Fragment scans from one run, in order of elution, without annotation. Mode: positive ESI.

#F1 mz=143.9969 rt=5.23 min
(60.9581,9.79); (62.9294,18.01); (70.0129,9.75); (79.0181,47.29); (84.9599,62.99); (88.0234,19.14); (97.0075,6.88); (102.9704,10.60); (103.9557,16.55); (120.0235,12.62); (120.9649,8.32); (121.9661,100.00); (122.0193,47.07)

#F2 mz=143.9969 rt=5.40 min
(56.9653,5.00); (60.9582,9.69); (62.9294,17.81); (70.0128,10.46); (79.0181,40.94); (84.9598,60.55); (88.0232,28.00); (102.9703,11.55); (103.9555,11.54); (120.0240,5.68); (120.9656,5.57); (121.9661,100.00); (122.0193,33.57)

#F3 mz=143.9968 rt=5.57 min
(56.9652,3.22); (60.9581,8.59); (62.9294,17.99); (70.0129,6.79); (79.0180,52.20); (84.9598,49.37); (88.0233,21.91); (97.0076,5.38); (102.9703,6.65); (103.9554,12.66); (120.0237,8.22); (120.9647,5.64); (121.9661,100.00); (122.0193,32.76)

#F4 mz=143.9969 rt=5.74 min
(56.9653,6.60); (60.9582,11.58); (62.9295,14.98); (70.0128,9.91); (79.0181,55.08); (84.9598,46.90); (88.0233,24.69); (102.9703,8.55); (103.9556,11.32); (120.0234,6.40); (120.9651,8.40); (121.9662,100.00); (122.0192,24.61)

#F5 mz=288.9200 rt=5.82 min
(90.9767,100.00); (220.9352,10.24); (242.9044,10.42); (257.9722,7.58); (284.8121,7.84)

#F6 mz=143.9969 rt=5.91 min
(56.9653,5.36); (60.9581,8.61); (62.9295,20.23); (70.0130,10.20); (79.0181,45.17); (84.9598,39.67); (88.0232,24.19); (102.9704,9.47); (103.9554,13.21); (120.0238,5.49); (120.9653,5.58); (121.9661,100.00); (122.0193,24.07)

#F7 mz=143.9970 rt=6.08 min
(56.9653,6.54); (60.9581,14.70); (62.9295,16.66); (70.0129,12.52); (79.0181,56.30); (84.9598,46.88); (88.0232,32.52); (102.9704,6.26); (103.9554,12.74); (120.0236,3.76); (120.9650,3.25); (121.9662,100.00); (122.0192,29.37)

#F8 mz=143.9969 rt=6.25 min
(56.9652,3.30); (60.9581,8.44); (62.9295,17.64); (70.0129,13.55); (79.0181,63.43); (84.9598,38.53); (88.0232,26.15); (102.9700,8.84); (103.9555,9.71); (120.0236,4.18); (120.9649,3.19); (121.9662,100.00); (122.0194,19.51)

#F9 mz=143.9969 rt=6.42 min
(56.9653,6.45); (60.9584,7.67); (62.9295,18.75); (70.0128,15.53); (79.0181,62.45); (84.9599,30.25); (88.0232,28.71); (103.9556,14.12); (120.9650,7.82); (121.9662,100.00); (122.0194,13.87)

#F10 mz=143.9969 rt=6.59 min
(56.9652,3.57); (60.9582,7.12); (62.9294,12.22); (70.0129,16.30); (79.0181,67.24); (84.9599,38.57); (88.0232,30.20); (102.9704,7.20); (103.9558,12.02); (120.9650,3.45); (121.9662,100.00); (122.0193,11.77)

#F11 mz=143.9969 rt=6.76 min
(56.9655,6.24); (60.9584,7.06); (62.9295,19.32); (70.0130,16.96); (79.0181,66.41); (84.9598,30.49); (88.0232,37.82); (103.9557,11.81); (120.9653,6.97); (121.9662,100.00); (122.0190,12.52)

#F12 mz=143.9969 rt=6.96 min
(56.9653,6.01); (60.9581,3.88); (62.9295,20.59); (70.0129,16.76); (79.0181,58.25); (84.9598,25.81); (88.0231,26.61); (102.9702,6.88); (103.9557,8.68); (120.9651,11.36); (121.9661,100.00); (122.0191,5.88)

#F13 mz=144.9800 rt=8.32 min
(62.9295,18.55); (103.9554,12.34); (121.9662,100.00); (144.9821,4.08)

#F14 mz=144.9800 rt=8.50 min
(62.9295,18.97); (103.9556,12.01); (121.9662,100.00); (144.9825,4.76)

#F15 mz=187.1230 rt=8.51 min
(83.0857,4.45); (88.0216,19.04); (122.9645,29.00); (145.9805,5.62); (154.9550,3.45); (156.9960,3.03); (187.1229,100.00)

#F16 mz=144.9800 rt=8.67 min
(62.9295,21.47); (103.9554,13.73); (121.9661,100.00); (144.9821,3.99)

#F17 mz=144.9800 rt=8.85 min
(62.9295,20.40); (103.9556,12.96); (121.9662,100.00); (144.9819,3.98)

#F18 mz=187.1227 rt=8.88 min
(88.0215,12.04); (122.9645,16.69); (145.9807,3.10); (158.9131,1.46); (172.1007,1.56); (187.1229,100.00)

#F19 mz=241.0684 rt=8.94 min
(70.9898,79.62); (208.8849,100.00)

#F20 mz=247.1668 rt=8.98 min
(124.0872,100.00); (186.1589,6.91); (188.1433,10.83); (204.1755,7.33); (242.2375,7.83)

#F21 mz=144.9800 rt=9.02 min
(62.9295,19.76); (103.9556,13.12); (120.9649,3.50); (121.9661,100.00); (144.9822,4.42)

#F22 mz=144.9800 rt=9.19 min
(62.9295,17.55); (103.9556,11.92); (121.9662,100.00); (144.9824,4.28)

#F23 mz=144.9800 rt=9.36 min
(62.9295,19.65); (103.9556,12.81); (121.9662,100.00); (144.9822,4.04)

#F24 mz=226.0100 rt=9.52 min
(63.0959,21.75); (91.0545,100.00); (96.9971,21.27)

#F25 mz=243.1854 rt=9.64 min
(58.0200,4.75); (62.9809,4.96); (223.8797,6.32); (243.1856,100.00)

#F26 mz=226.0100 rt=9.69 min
(217.8274,100.00)

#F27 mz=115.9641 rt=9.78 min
(57.9352,6.59); (73.9301,7.75); (74.0966,100.00); (74.9378,31.82)

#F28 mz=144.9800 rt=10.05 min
(62.9295,22.61); (103.9557,12.92); (120.9650,3.10); (121.9662,100.00); (144.9823,3.32)

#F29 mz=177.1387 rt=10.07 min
(93.9921,1.77); (107.0488,7.76); (123.0788,1.93); (134.0960,8.64); (149.0601,16.28); (177.1380,100.00)

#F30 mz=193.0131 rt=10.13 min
(51.9436,11.35); (134.0966,19.62); (173.0617,11.40); (176.9366,11.47); (193.0136,100.00)

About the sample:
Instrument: Q Exactive
Study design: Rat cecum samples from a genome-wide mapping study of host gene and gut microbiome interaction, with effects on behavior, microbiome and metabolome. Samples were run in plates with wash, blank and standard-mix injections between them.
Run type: blank
Method: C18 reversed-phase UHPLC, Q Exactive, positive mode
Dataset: SEED - Rat Cecum
Keywords: SEED, CMI, rat, cecum
Accession: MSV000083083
